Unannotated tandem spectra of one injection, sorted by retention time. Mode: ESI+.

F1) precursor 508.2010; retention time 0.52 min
    97.0266;454
    120.0804;7544
    121.0828;702
    136.0634;1317
    145.0515;813
    163.0577;555
    166.0855;10000
    167.0875;1293
    250.0950;2080
    272.0656;596

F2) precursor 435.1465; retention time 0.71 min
    373.1481;2856
    374.1503;487
    375.1234;1511
    432.1888;862
    435.1474;10000

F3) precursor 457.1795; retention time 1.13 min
    156.0255;1225
    157.0303;178
    240.0838;10000
    241.0382;152
    241.0881;1259
    243.1195;221

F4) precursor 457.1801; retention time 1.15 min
    156.0269;1270
    240.0838;10000
    241.0867;1174
    242.0899;153

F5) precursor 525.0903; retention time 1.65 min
    182.0180;530
    363.0354;1110
    410.0598;3442
    411.0669;980
    412.0587;780
    525.0882;10000

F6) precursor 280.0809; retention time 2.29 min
    91.0556;448
    119.0505;2260
    147.0437;10000
    148.0479;1268

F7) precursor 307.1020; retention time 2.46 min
    117.0321;2357
    127.0377;556
    145.0285;10000
    146.0308;506
    149.0599;2844
    177.0534;9780
    178.0583;695

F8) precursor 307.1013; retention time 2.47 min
    89.0391;733
    99.0435;406
    109.0285;417
    117.0339;2251
    135.0453;401
    145.0275;7710
    149.0604;2278
    177.0542;10000

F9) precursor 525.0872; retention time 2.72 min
    222.0311;547
    248.0062;463
    363.0339;1405
    392.0494;581
    410.0641;3003
    411.0669;1067
    412.0654;1259
    525.0870;10000

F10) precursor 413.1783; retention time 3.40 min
    191.0815;2305
    192.0873;274
    285.0969;253
    307.1305;591
    308.1328;330
    411.1662;357
    411.1934;510
    413.1790;10000

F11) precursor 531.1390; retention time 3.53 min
    116.0712;4600
    162.0752;6772
    180.0210;10000
    182.0176;2795
    208.0144;4070
    222.0315;8018
    223.0335;1635
    224.0271;2469
    250.0269;3870
    369.0845;2037

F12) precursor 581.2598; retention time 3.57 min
    147.1148;2355
    170.0813;2059
    193.1233;2412
    322.2059;2021
    377.1584;4443
    395.1664;4338
    437.1801;2430
    455.1887;9297
    522.1984;2135
    524.2479;10000

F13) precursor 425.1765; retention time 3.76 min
    170.0783;776
    203.0520;468
    233.1168;676
    293.1358;3323
    294.1377;1135
    344.1823;931
    362.1931;5874
    363.1972;2183
    422.2143;10000
    423.2186;3755

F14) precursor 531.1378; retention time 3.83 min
    116.0707;4705
    162.0748;5732
    180.0204;7466
    182.0179;2003
    208.0155;4165
    222.0308;10000
    224.0284;2402
    250.0258;4553
    323.0414;1638
    369.0827;2336

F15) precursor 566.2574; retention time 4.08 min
    147.1167;211
    341.1753;254
    341.6773;127
    344.1839;198
    503.2303;160
    506.2356;7007
    507.2391;2018
    508.2393;314
    522.1979;145
    566.2575;10000

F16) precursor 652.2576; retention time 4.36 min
    333.0698;420
    335.0591;460
    337.1036;10000
    338.1103;1813
    506.2295;384
    548.2482;817
    566.2512;411
    608.2648;1581
    609.2786;594
    652.2597;1376

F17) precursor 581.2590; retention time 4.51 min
    127.0394;1208
    239.1788;1796
    241.1929;2397
    257.1913;3801
    269.1892;10000
    270.1942;1588
    287.1995;4397
    288.2019;1086
    297.1856;1094
    315.1927;1123

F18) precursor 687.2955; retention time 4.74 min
    225.0669;1331
    251.0811;1353
    269.0919;10000
    270.0982;825
    352.1306;1732
    417.1585;1057
    423.1690;650
    441.1810;762
    458.2074;629
    486.1954;757

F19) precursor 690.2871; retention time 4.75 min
    225.0654;1829
    251.0828;1256
    269.0914;10000
    270.0953;1747
    334.1164;588
    352.1288;1825
    370.1403;556
    441.1811;797
    458.2049;611
    486.2025;1125

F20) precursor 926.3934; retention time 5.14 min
    251.0815;1516
    269.0920;10000
    270.0946;1608
    398.1503;1971
    416.1618;920
    417.1604;975
    431.1433;1644
    515.2291;3376
    516.2324;1165
    560.2509;1309

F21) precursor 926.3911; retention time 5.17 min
    251.0816;1211
    269.0915;10000
    270.0957;1641
    398.1492;1674
    431.1463;1289
    515.2292;2786
    516.2368;755
    560.2517;1140
    677.2803;775
    722.3029;1289

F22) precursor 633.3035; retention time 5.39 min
    185.0719;612
    287.1192;2190
    288.1159;379
    302.1097;534
    315.1138;10000
    316.1161;2542
    317.1176;358
    421.1874;411
    431.1693;564
    499.2372;337

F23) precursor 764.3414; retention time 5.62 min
    225.0637;880
    251.0817;2739
    269.0917;10000
    270.0959;1697
    388.1661;1316
    398.1477;1738
    416.1597;1234
    417.1575;1315
    500.1915;837
    515.2312;1772

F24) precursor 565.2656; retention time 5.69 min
    147.1142;590
    175.1097;649
    215.1449;649
    243.2104;585
    253.1958;2705
    254.2002;839
    271.2046;10000
    272.2083;2223
    299.2033;1298
    317.2076;608

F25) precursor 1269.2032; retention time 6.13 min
    233.1698;851
    260.1231;4045
    530.2658;2776
    531.2767;738
    1219.5104;845
    1247.5317;1050
    1247.8734;1086
    1248.1848;837
    1263.8695;1228
    1269.2065;10000

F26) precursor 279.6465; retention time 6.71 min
    86.0977;2069
    104.1069;2401
    124.9996;7686
    154.9414;1754
    180.9566;2622
    184.0735;10000
    190.9632;1805
    198.9691;2834
    216.9777;2908
    240.0993;4111

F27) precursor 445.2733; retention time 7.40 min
    98.9849;3730
    105.0686;264
    116.9935;305
    147.1196;284
    155.0091;10000
    156.0148;427
    161.1320;284
    183.0413;5425
    184.0473;621

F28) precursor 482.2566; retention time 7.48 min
    81.0706;646
    95.0847;643
    148.9975;6436
    155.0100;672
    183.0410;762
    223.0351;537
    337.2088;633
    337.2737;10000
    338.2790;1868
    359.2537;756

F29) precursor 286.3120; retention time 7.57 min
    168.0825;349
    180.0801;10000
    181.0856;2527
    286.3114;1086

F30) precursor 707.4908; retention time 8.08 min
    184.0688;195
    337.1935;158
    467.2083;184
    704.4772;768
    705.4886;418
    707.4928;10000

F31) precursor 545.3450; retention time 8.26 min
    317.2048;1892
    318.2087;446
    373.2305;1139
    545.3457;10000

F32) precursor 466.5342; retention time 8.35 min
    242.2838;417
    466.5352;10000

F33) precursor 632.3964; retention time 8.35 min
    95.0868;991
    124.1109;1833
    183.0413;1107
    226.1440;6206
    244.1539;10000
    245.1570;1521
    263.2335;944
    337.2739;1752
    506.3829;8779
    507.3889;3801

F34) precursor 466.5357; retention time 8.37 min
    338.2826;287
    466.5355;10000

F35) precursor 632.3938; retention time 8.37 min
    124.1100;1710
    170.1136;656
    183.0409;865
    226.1432;3772
    244.1535;10000
    245.1578;1306
    337.2706;2466
    506.3849;5679
    507.3849;2922
    508.4004;756

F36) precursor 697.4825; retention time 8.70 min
    239.2343;716
    263.2367;889
    313.2729;988
    337.2747;841
    573.4874;3445
    574.4887;1285
    575.5027;10000
    576.5079;1899
    599.5029;1460
    600.5027;926

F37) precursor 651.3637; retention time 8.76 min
    148.9971;2986
    337.1047;2065
    338.1069;610
    467.2535;735
    503.3717;558
    525.3546;10000
    526.3585;3865
    527.3625;756
    543.3698;603
    651.3628;5454

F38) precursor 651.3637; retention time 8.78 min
    148.9977;3044
    337.1042;2532
    338.1050;585
    371.1177;631
    503.3744;631
    525.3549;10000
    526.3589;4478
    527.3622;594
    543.3652;1110
    651.3629;6592

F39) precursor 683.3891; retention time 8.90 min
    121.1022;2947
    148.9978;7222
    282.2794;4307
    335.2197;5229
    554.5151;10000
    555.5270;3425
    559.3970;6807
    559.4761;6665
    560.4764;6187
    683.3899;7964

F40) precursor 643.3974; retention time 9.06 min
    135.1172;1996
    153.1298;1141
    181.1223;1184
    183.0417;1103
    255.1610;1146
    263.2358;1013
    517.3906;10000
    518.3939;4231
    521.3850;1410
    641.4310;1013

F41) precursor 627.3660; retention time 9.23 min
    148.9977;3962
    371.1226;721
    501.3534;10000
    502.3623;3259
    519.3604;748
    542.0092;862
    597.3056;753
    624.0337;9893
    625.0397;1570
    627.3634;6030

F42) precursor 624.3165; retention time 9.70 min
    460.2253;166
    461.2329;199
    533.2555;167
    561.2866;2360
    562.2895;996
    563.2930;202
    593.2775;367
    621.3080;10000
    622.0280;657
    622.3110;5518

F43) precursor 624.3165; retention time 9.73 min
    460.2256;179
    461.2333;221
    540.0057;182
    561.2866;2366
    562.2896;1041
    563.2922;216
    593.2777;371
    621.3078;10000
    622.0289;2111
    622.3111;4954

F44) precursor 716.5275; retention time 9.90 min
    148.9976;5435
    313.2745;719
    465.2388;845
    536.5067;1418
    554.5120;762
    573.4888;10000
    574.4932;3057
    575.5029;4270
    576.5072;1444
    595.4699;5405

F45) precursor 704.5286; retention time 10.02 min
    183.0420;1027
    239.2357;685
    263.2367;655
    313.2735;1079
    337.2732;467
    574.4912;473
    575.5019;10000
    576.5065;4189
    577.5168;3315
    578.5212;1027

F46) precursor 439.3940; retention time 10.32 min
    95.0884;5040
    107.0850;5250
    123.1159;5589
    135.1149;7352
    149.1310;9030
    161.1309;10000
    163.1477;5669
    175.1483;5418
    189.1648;5669
    439.3912;5503

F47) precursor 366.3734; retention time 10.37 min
    144.1392;10000

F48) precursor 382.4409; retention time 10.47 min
    109.1016;334
    128.1067;914
    380.3904;2922
    382.4410;10000

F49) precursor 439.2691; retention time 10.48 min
    107.0975;2992
    109.1018;4015
    147.1182;3031
    173.0211;10000
    174.0232;3109

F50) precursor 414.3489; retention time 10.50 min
    123.0801;347
    150.0658;1171
    151.0755;10000
    152.0800;1172
    163.0753;238
    177.0918;1140
    191.1071;1908
    192.1081;218
    205.1229;587
    414.3488;1831

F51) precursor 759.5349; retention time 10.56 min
    148.9959;703
    183.0424;779
    184.0742;920
    573.4882;10000
    574.4915;3408
    575.5016;4360
    576.5064;1439
    577.5190;1354
    637.4820;719
    745.4829;969

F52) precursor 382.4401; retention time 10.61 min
    158.1500;412
    328.3184;489
    382.4414;10000

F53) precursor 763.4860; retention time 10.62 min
    148.9964;1153
    313.2746;1168
    573.4882;1830
    574.4922;4233
    575.5016;10000
    576.5057;4211
    577.5186;4370
    578.5228;1664
    637.4781;1096
    745.4828;1128

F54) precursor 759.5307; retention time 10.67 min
    183.0420;649
    184.0725;1353
    239.2369;444
    313.2729;745
    573.4874;10000
    574.4914;3813
    575.5012;3643
    576.5070;1356
    577.5166;1076
    635.4655;552

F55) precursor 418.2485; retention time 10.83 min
    135.0807;510
    150.0657;1285
    151.0750;10000
    152.0802;1654
    163.0750;457
    177.0911;829
    178.0932;392
    191.1049;1658
    205.1246;724
    416.3633;2131

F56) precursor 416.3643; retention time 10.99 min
    150.0667;1197
    151.0752;10000
    152.0789;1345
    177.0902;759
    191.1062;1638
    205.1283;366
    416.3661;1589

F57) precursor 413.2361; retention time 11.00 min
    150.0662;1233
    151.0751;10000
    152.0789;754
    177.0921;1174
    191.1100;2092
    205.1221;583
    411.4393;538

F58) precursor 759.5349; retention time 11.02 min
    183.0419;623
    239.2353;558
    313.2751;771
    339.2902;419
    573.4879;10000
    574.4917;3579
    575.5006;2319
    576.5083;716
    577.5184;970
    578.5234;401

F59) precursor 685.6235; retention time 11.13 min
    105.0704;1328
    384.3268;5728
    385.3287;1230
    386.3427;10000
    387.3411;3281
    401.3516;2529
    403.3659;1460
    513.2598;1339
    561.4881;2603
    667.6108;1885

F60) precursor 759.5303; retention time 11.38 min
    183.0420;610
    239.2366;638
    313.2769;658
    573.4875;10000
    574.4909;3601
    575.5013;1814
    576.5015;458
    577.5111;480
    635.4656;409
    756.4557;341

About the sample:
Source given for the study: food metagenome
Instrument: maXis
This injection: material: raw english pea; method: dilution 1x
Data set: GFOP - subsets - Qemistree
